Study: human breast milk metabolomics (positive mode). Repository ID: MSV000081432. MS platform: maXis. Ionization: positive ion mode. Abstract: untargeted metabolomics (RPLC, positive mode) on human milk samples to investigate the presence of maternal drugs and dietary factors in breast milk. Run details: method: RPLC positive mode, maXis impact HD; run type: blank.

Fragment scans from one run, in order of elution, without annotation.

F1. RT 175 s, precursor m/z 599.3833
99.0462/10%,
123.1171/11%,
129.1190/10%,
166.1595/12%,
184.1694/91%,
185.1719/15%,
202.1102/10%,
216.1225/100%,
217.1248/19%,
227.1394/12%,
245.1468/11%,
285.1785/22%,
298.1985/42%,
299.2046/13%,
302.1954/29%,
385.2682/24%,
500.3001/17%,
599.3900/74%

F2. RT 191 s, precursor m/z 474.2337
56.9677/5%,
81.0718/5%,
87.0972/5%,
88.0552/5%,
99.0426/15%,
102.0912/9%,
112.0847/5%,
123.1156/6%,
159.0656/31%,
160.0653/7%,
162.0750/5%,
209.9767/6%,
216.1244/100%,
217.1243/11%,
218.1292/8%,
298.2062/9%,
335.9128/5%,
474.2307/11%

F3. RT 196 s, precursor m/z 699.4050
102.0961/11%,
123.1184/37%,
162.0761/14%,
193.0938/10%,
202.1080/56%,
216.1242/84%,
217.1279/13%,
284.1862/24%,
285.1812/13%,
291.2472/10%,
298.2002/17%,
299.2036/10%,
373.8976/10%,
417.2393/9%,
485.2850/20%,
499.3035/33%,
581.3779/12%,
699.4034/100%

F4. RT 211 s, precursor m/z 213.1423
77.0086/12%,
95.0063/53%,
100.0179/12%,
108.0866/13%,
111.0364/35%,
112.0489/12%,
113.0165/60%,
127.0328/22%,
129.0479/100%,
131.0260/27%,
131.0870/12%,
145.0460/28%,
146.0454/19%,
147.0224/22%,
176.0733/13%,
179.0998/18%,
196.1267/12%,
213.1448/12%

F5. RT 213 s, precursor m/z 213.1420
95.0056/36%,
95.0476/12%,
105.0334/12%,
106.0381/11%,
111.0372/51%,
113.0172/45%,
127.0336/15%,
129.0475/100%,
130.0506/22%,
131.0304/20%,
145.0453/18%,
149.0831/14%,
177.0829/15%,
178.9548/13%,
179.0985/16%,
195.1326/24%,
197.1142/12%,
204.0252/13%

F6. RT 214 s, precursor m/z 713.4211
87.1027/22%,
140.1415/16%,
159.0659/21%,
166.1591/22%,
186.1143/15%,
216.1232/100%,
217.1301/16%,
242.1414/17%,
243.1418/24%,
285.1852/16%,
298.2017/64%,
299.2063/23%,
450.8820/17%,
499.3045/21%,
533.0192/15%,
576.8451/15%,
683.3555/15%,
713.4181/53%

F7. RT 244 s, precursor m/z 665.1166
117.0290/5%,
147.0941/6%,
155.0295/6%,
177.1090/7%,
229.1110/6%,
237.0864/7%,
281.0093/6%,
292.1675/6%,
311.0831/12%,
333.0644/11%,
334.0580/6%,
353.1885/12%,
355.0455/100%,
356.0476/24%,
367.0373/6%,
385.0459/7%,
456.4458/8%,
646.1060/6%

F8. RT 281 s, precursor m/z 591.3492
91.0562/3%,
105.0706/3%,
117.0687/5%,
155.0882/2%,
191.0864/4%,
233.1327/24%,
234.1381/4%,
278.1906/100%,
279.1941/27%

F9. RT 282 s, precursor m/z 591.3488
89.0579/5%,
91.0530/6%,
105.0699/9%,
111.0999/5%,
117.0694/11%,
127.0717/5%,
133.0860/5%,
151.0849/5%,
179.0812/5%,
180.0868/5%,
202.1387/6%,
233.1340/15%,
254.8853/5%,
255.2599/5%,
278.1375/5%,
278.1912/100%,
279.1942/17%,
280.1981/6%

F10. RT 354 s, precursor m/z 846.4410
107.0867/3%,
117.0676/2%,
119.0861/100%,
120.0889/12%,
129.0569/4%,
133.0660/4%,
135.0801/45%,
136.0839/5%,
147.0669/5%,
281.1376/27%,
282.1421/6%,
295.1217/3%,
415.2111/75%,
416.2152/19%,
417.2146/7%,
432.2374/3%,
437.1914/13%,
438.1968/3%

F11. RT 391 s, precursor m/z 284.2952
73.0647/11%,
93.0698/14%,
102.0958/15%,
107.0868/12%,
115.0548/12%,
121.1024/12%,
123.1189/12%,
127.1054/15%,
130.1217/14%,
135.0448/12%,
151.1070/12%,
153.1280/11%,
156.1454/12%,
178.1555/13%,
186.1878/11%,
188.9483/14%,
191.1900/12%,
284.2937/100%

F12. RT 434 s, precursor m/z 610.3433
111.0811/10%,
113.0973/11%,
139.0426/13%,
149.0208/11%,
232.9362/11%,
237.1041/17%,
255.2315/11%,
270.9675/11%,
301.1446/16%,
365.8357/11%,
371.2315/14%,
385.2388/13%,
440.2045/11%,
443.2669/11%,
557.4611/11%,
559.2319/11%,
608.3328/19%,
610.3410/100%

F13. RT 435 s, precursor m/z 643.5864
121.0147/24%,
123.0102/20%,
137.0101/39%,
138.0076/11%,
153.0028/51%,
155.0192/40%,
156.0180/10%,
156.9954/15%,
171.0151/66%,
173.0126/10%,
301.1387/12%,
315.2242/10%,
385.2313/15%,
391.3035/100%,
392.3070/22%,
393.3067/18%,
407.2990/20%,
643.5916/19%

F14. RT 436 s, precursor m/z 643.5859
121.0144/52%,
137.0084/58%,
153.0029/68%,
154.0015/27%,
155.0195/76%,
171.0151/100%,
172.0143/50%,
173.0122/18%,
177.1594/16%,
194.1286/16%,
315.2232/16%,
391.3062/65%,
392.3086/31%,
393.3029/23%,
407.3063/33%,
408.3042/18%,
451.3853/16%,
643.5826/55%

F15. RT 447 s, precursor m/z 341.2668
81.0721/12%,
93.0660/15%,
95.0865/11%,
107.0840/12%,
109.1029/12%,
121.0977/23%,
124.0338/14%,
141.1271/17%,
148.0633/14%,
149.1270/19%,
152.1498/12%,
159.1329/12%,
177.0932/13%,
208.1232/13%,
247.2447/12%,
307.2672/12%,
326.3157/11%,
341.2662/100%

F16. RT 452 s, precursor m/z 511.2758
158.9650/15%,
224.9529/29%,
240.9487/100%,
241.9504/14%,
242.9607/31%,
254.9645/72%,
255.9633/39%,
256.9779/56%,
257.9786/22%,
258.9613/54%,
260.9727/27%,
274.9888/32%,
327.0550/23%,
331.3049/19%,
339.0536/16%,
345.0598/25%,
359.2790/17%,
385.2287/14%

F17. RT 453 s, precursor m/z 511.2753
95.0846/17%,
224.9536/20%,
238.9701/23%,
239.9716/18%,
240.9459/100%,
241.9470/45%,
242.9617/21%,
243.9632/20%,
254.9624/57%,
256.9790/83%,
257.9749/27%,
258.9578/25%,
259.9545/17%,
272.9770/17%,
274.9877/24%,
325.0389/47%,
326.0397/18%,
345.0675/31%

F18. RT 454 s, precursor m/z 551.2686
80.9683/16%,
89.0055/16%,
89.0618/13%,
98.9929/18%,
113.0614/15%,
140.0735/14%,
165.0930/15%,
244.9371/14%,
254.1046/19%,
258.9724/20%,
277.1210/13%,
329.0541/17%,
339.2039/14%,
347.0504/18%,
403.3575/17%,
411.3009/13%,
418.1665/13%,
551.2674/100%

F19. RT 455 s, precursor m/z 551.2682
124.0770/13%,
133.0848/21%,
135.0863/17%,
150.1433/13%,
172.0990/13%,
177.1116/15%,
200.1541/15%,
247.1288/12%,
256.9595/18%,
258.9728/31%,
260.9561/24%,
311.0522/12%,
327.0370/13%,
333.1884/12%,
343.0670/25%,
355.2223/12%,
368.7918/12%,
551.2668/100%

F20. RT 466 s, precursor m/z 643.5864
121.0135/47%,
137.0083/45%,
139.0209/8%,
153.0046/33%,
155.0179/38%,
156.0221/8%,
156.9975/10%,
171.0152/100%,
172.0114/16%,
173.0137/21%,
363.2498/9%,
363.2808/9%,
389.2884/8%,
391.3064/65%,
392.3094/30%,
393.3150/12%,
407.3012/11%,
643.5843/34%

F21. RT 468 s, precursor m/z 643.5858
121.0134/47%,
122.0164/9%,
137.0093/55%,
138.0064/13%,
139.0044/7%,
153.0044/52%,
154.0056/12%,
155.0013/8%,
155.0192/41%,
171.0141/100%,
172.0164/9%,
315.1535/6%,
391.3060/75%,
392.3053/15%,
393.3034/10%,
407.3015/9%,
625.5894/6%,
643.5853/31%

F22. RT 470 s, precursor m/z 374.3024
89.0579/16%,
105.0722/14%,
111.0455/17%,
111.0832/20%,
130.0604/17%,
145.1016/23%,
149.1099/17%,
149.1342/19%,
151.1558/20%,
175.0305/16%,
189.8209/15%,
203.1405/17%,
243.1420/15%,
258.1582/16%,
291.2848/17%,
303.2279/15%,
309.2762/22%,
374.3040/100%

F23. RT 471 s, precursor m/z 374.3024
81.0706/6%,
95.0863/8%,
99.0791/6%,
107.0846/8%,
109.1011/10%,
121.1067/5%,
131.0666/5%,
159.1163/6%,
169.1064/5%,
225.2401/7%,
283.2596/7%,
285.1731/6%,
291.2659/6%,
309.2802/7%,
311.2546/6%,
331.2693/5%,
352.1268/6%,
374.3022/100%

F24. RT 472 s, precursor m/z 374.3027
81.0696/6%,
117.0698/5%,
129.0580/5%,
135.1209/6%,
152.0319/5%,
156.1477/5%,
163.1472/5%,
173.1316/7%,
177.1697/7%,
197.1924/5%,
213.1310/6%,
233.1908/5%,
273.0654/6%,
294.1038/6%,
331.2620/6%,
360.8073/6%,
372.3566/5%,
374.3036/100%

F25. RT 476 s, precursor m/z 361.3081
51.0730/5%,
51.9046/7%,
81.0343/5%,
95.0851/5%,
97.1012/5%,
98.0712/5%,
105.0338/8%,
107.0834/8%,
139.0095/6%,
149.0240/100%,
150.0242/8%,
156.1153/5%,
172.1103/6%,
191.1760/5%,
194.1808/6%,
247.2435/10%,
345.3409/7%,
361.3067/12%

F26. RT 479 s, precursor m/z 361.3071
105.0340/24%,
106.0401/14%,
107.0825/10%,
121.1033/10%,
122.1040/10%,
123.0393/12%,
137.1363/13%,
145.0334/13%,
149.0249/100%,
149.0487/10%,
161.1298/10%,
177.1644/11%,
189.1750/12%,
232.0720/11%,
285.1226/10%,
303.1342/12%,
314.1799/11%,
361.3063/28%

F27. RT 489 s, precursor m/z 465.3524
109.1015/11%,
121.1068/10%,
123.1139/11%,
129.0990/10%,
132.0905/10%,
149.0542/10%,
189.0385/10%,
191.0664/10%,
193.1023/11%,
203.1788/11%,
285.1498/11%,
329.0663/11%,
368.3302/10%,
404.3120/10%,
423.3152/12%,
463.2662/10%,
463.3393/22%,
465.3549/100%

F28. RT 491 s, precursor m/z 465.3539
99.0807/10%,
151.1145/10%,
161.0620/9%,
165.0573/9%,
171.1386/100%,
171.1777/11%,
172.1426/10%,
179.1094/12%,
184.9613/10%,
203.0727/10%,
330.0179/15%,
333.3243/10%,
349.2229/10%,
417.3301/13%,
419.3060/12%,
463.2911/13%,
463.3761/12%,
465.3501/28%

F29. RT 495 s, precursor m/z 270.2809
91.0579/10%,
93.0710/11%,
95.0850/11%,
97.0861/10%,
98.0974/12%,
99.0803/11%,
100.1099/11%,
102.0925/25%,
113.0576/10%,
116.1068/17%,
121.1051/11%,
123.0810/11%,
130.1272/11%,
131.0824/11%,
133.0684/13%,
172.0852/10%,
189.1663/12%,
270.2807/100%

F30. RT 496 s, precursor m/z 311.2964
95.0852/53%,
97.0665/60%,
100.1119/59%,
107.0914/86%,
109.0994/100%,
113.0978/65%,
115.0531/56%,
116.1075/61%,
121.1007/57%,
133.1022/56%,
139.1158/66%,
164.9430/55%,
165.1600/51%,
171.0256/63%,
182.0859/53%,
187.1093/55%,
230.1544/61%,
253.2390/52%
